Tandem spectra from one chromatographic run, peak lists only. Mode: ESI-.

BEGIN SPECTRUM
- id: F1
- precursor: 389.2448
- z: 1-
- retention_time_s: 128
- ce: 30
# Peak m/z  height
146.0904  100
184.9802  91
213.8506  78
219.7900  85
END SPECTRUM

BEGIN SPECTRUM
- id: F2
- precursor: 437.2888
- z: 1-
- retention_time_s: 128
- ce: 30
# Peak m/z  height
201.2772  100
236.1636  74
268.3669  61
274.3583  64
END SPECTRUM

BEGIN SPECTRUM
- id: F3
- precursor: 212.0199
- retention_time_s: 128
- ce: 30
# Peak m/z  height
92.0488  30
134.0266  5
136.0418  25
140.9997  34
146.0958  49
148.1114  100
156.0110  21
END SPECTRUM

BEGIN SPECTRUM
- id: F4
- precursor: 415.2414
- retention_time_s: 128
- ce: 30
# Peak m/z  height
176.1136  8
211.2184  8
215.9782  11
219.0887  9
314.8723  100
316.7219  8
332.1277  9
332.8839  21
378.8654  47
END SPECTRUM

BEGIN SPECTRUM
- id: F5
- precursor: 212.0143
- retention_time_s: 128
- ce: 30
# Peak m/z  height
92.0489  33
134.0267  6
136.0419  24
140.9998  33
146.0959  53
148.1115  100
156.0111  18
END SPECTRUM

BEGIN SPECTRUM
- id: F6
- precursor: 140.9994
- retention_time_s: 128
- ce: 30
# Peak m/z  height
75.1057  66
101.8517  81
102.0803  76
112.0431  100
112.8645  92
114.9772  68
134.1617  84
END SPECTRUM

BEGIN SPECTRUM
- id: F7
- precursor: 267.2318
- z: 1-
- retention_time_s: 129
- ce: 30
# Peak m/z  height
267.1634  1
267.2318  100
267.3214  1
END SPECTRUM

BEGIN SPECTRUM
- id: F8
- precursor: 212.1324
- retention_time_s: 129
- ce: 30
# Peak m/z  height
92.0488  31
134.0265  5
136.0420  24
140.9996  34
146.0958  51
148.1114  100
156.0107  24
END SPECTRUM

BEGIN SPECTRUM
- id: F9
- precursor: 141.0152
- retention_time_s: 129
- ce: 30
# Peak m/z  height
71.4049  100
85.3829  88
89.3093  96
97.7288  89
END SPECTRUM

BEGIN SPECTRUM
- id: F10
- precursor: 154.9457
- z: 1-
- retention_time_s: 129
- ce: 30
# Peak m/z  height
154.9457  100
154.9781  1
END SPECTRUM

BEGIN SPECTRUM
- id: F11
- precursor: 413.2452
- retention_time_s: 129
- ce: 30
# Peak m/z  height
100.9719  53
203.1098  76
203.1311  53
268.0137  51
330.8932  100
389.7822  65
END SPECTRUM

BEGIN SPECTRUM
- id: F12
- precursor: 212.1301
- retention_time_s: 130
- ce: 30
# Peak m/z  height
92.0489  31
134.0265  6
136.0420  25
140.9998  32
146.0958  53
148.1114  100
156.0109  24
212.1340  7
END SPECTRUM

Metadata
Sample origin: Homo sapiens
Mass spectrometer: Thermo Q Exactive Plus Orbitrap
Time: time point 10
Material: jejunum lumen supernatant
Method: CSH, negative mode
Run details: factor: Time point 10
Project: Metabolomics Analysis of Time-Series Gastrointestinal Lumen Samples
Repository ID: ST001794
